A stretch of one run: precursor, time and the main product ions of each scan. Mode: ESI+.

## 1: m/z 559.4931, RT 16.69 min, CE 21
strong (>30%): 124.069 216.855 326.669 475.400 517.447

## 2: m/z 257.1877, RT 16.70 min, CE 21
strong (>30%): 257.187
weak (<5%): 195.012 196.005 197.209 209.758

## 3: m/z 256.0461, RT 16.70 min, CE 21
strong (>30%): 194.009 256.046

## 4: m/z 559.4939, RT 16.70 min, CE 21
strong (>30%): 64.978 97.919 102.128 158.964 170.154 297.113 458.558 518.450

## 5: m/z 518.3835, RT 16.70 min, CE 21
strong (>30%): 128.107
medium (5-30%): 64.977 74.021 95.104 144.109 155.983 157.019 175.990 286.014 341.853 359.820 441.813 477.277

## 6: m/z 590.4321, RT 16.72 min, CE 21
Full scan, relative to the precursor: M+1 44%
strong (>30%): 102.128 590.430
medium (5-30%): 66.034 141.006 208.267 297.862 400.877 444.325

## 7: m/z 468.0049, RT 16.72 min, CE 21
strong (>30%): 74.096 113.932 161.041 177.995 207.913 255.740 283.175 400.803 463.421

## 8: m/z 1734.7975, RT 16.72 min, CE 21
strong (>30%): 306.879 590.141 780.600 1129.059 1142.331 1159.948 1631.450 1716.160

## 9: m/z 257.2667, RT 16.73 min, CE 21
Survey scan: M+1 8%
strong (>30%): 257.267
weak (<5%): 165.067 195.012 196.005 203.086

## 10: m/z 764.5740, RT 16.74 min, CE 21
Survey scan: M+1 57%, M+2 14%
strong (>30%): 102.128 764.574

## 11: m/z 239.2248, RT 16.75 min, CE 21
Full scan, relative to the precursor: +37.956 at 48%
strong (>30%): 102.128
medium (5-30%): 93.895 112.034 126.860 228.863

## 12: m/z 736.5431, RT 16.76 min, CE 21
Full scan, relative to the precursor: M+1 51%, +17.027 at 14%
strong (>30%): 736.543
medium (5-30%): 495.266 551.329 607.390 663.452
weak (<5%): 159.921 287.012 412.895 444.658 462.422 669.192

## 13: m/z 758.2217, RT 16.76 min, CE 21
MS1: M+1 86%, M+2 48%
strong (>30%): 758.221
medium (5-30%): 149.045 221.085 239.095 281.051 299.062 341.018 355.070 359.027 415.036 429.088 503.106
weak (<5%): 136.884 145.956 151.889 154.854 167.055 225.043 342.187 344.976 357.101 525.549 549.022 654.284

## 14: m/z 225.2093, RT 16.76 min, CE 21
strong (>30%): 100.112 102.128
medium (5-30%): 88.112 143.118

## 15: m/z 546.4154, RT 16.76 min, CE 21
strong (>30%): 156.138 159.012 220.901 366.296

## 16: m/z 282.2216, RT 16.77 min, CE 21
strong (>30%): 282.222
weak (<5%): 64.196 64.327 70.345 75.272 86.263 101.294 115.025 121.309 148.397 180.605

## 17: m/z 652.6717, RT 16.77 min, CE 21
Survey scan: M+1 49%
strong (>30%): 88.112
medium (5-30%): 89.116 202.067 255.258 287.833

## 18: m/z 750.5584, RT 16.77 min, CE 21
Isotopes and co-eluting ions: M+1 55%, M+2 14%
strong (>30%): 88.112 750.558

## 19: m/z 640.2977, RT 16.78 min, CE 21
strong (>30%): 102.128
medium (5-30%): 133.164 139.099 204.042 422.252 431.451 439.203 539.712

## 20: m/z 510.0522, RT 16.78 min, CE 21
strong (>30%): 86.998 106.996 117.049 207.933 262.950 272.157 332.193 341.177 428.918

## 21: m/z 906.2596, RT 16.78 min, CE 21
strong (>30%): 355.070 429.090 906.261
medium (5-30%): 109.042 122.902 173.077 192.144 213.089 220.916 359.027 443.165 465.801 500.910 503.277

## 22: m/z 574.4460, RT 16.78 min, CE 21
strong (>30%): 91.123 99.923 103.109 107.967 118.940 162.964 183.116 183.932 206.954 245.948 348.340

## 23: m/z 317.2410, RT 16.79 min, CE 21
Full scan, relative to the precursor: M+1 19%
strong (>30%): 102.128
medium (5-30%): 57.972 80.910 87.963 152.002 299.160

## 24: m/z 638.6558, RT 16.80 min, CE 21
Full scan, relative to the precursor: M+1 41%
strong (>30%): 102.128
medium (5-30%): 70.043 384.722 560.918

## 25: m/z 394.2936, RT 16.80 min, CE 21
strong (>30%): 60.993 86.948 101.071 130.016 149.024 150.027 209.117 253.715 266.827 352.667

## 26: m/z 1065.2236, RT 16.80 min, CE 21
strong (>30%): 228.174 477.846 669.226 788.088

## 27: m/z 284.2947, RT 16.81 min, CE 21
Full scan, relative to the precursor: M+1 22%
strong (>30%): 284.295
weak (<5%): 203.086

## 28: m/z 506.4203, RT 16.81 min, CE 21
strong (>30%): 77.909 88.112 102.128 116.107 256.108 408.841

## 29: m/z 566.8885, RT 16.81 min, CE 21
strong (>30%): 64.977 122.129 158.964 281.295 282.279 283.282 299.306 300.310 310.310 311.314 327.338 328.341 530.495 542.625

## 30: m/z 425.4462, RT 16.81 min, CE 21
strong (>30%): 58.227 67.929 69.565 96.838 100.829 104.344 125.783 132.187 146.221 326.690

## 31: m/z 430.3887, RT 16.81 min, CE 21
strong (>30%): 158.964
medium (5-30%): 60.081 64.977 197.825 269.303 360.029 430.388
weak (<5%): 56.955 175.057

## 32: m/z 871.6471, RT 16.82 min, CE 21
strong (>30%): 209.201
medium (5-30%): 123.084 206.801 296.966 366.811 410.880 500.736 526.142 616.293 713.207

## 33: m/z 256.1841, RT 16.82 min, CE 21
strong (>30%): 256.184
weak (<5%): 88.076 125.107 194.009

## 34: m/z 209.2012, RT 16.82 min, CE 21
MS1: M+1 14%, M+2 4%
strong (>30%): 209.201
weak (<5%): 149.023

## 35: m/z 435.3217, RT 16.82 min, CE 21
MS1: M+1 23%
strong (>30%): 62.043 147.853 267.288 435.326

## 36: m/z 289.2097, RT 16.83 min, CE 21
strong (>30%): 88.112
medium (5-30%): 58.102 58.339 59.922 105.631 153.263 206.837 268.459

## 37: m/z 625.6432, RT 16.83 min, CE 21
strong (>30%): 88.112 513.259 569.322 625.637
medium (5-30%): 67.907 89.115 203.015 280.267 295.104 566.567 602.365

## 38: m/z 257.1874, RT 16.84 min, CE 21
strong (>30%): 257.188
weak (<5%): 125.108 149.957 195.013 196.005 226.758 240.918

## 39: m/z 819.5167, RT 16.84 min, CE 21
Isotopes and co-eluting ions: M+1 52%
strong (>30%): 96.886 125.108 143.901 152.814 156.175 157.179 536.104

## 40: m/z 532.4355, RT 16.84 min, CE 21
strong (>30%): 142.123
medium (5-30%): 67.966 74.006 141.027 390.174

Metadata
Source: Homo sapiens; human cytomegalovirus
Instrument: Thermo Orbitrap Exploris 240
Sample: strain: primary human foreskin fibroblasts (HFF); time: 72 hours post infection; dose: 100 ug/mL; method: positive mode, reversed phase C18; material: cultured primary fibroblast cells; treatment: HCMV infection with phosphonoacetic acid
Study: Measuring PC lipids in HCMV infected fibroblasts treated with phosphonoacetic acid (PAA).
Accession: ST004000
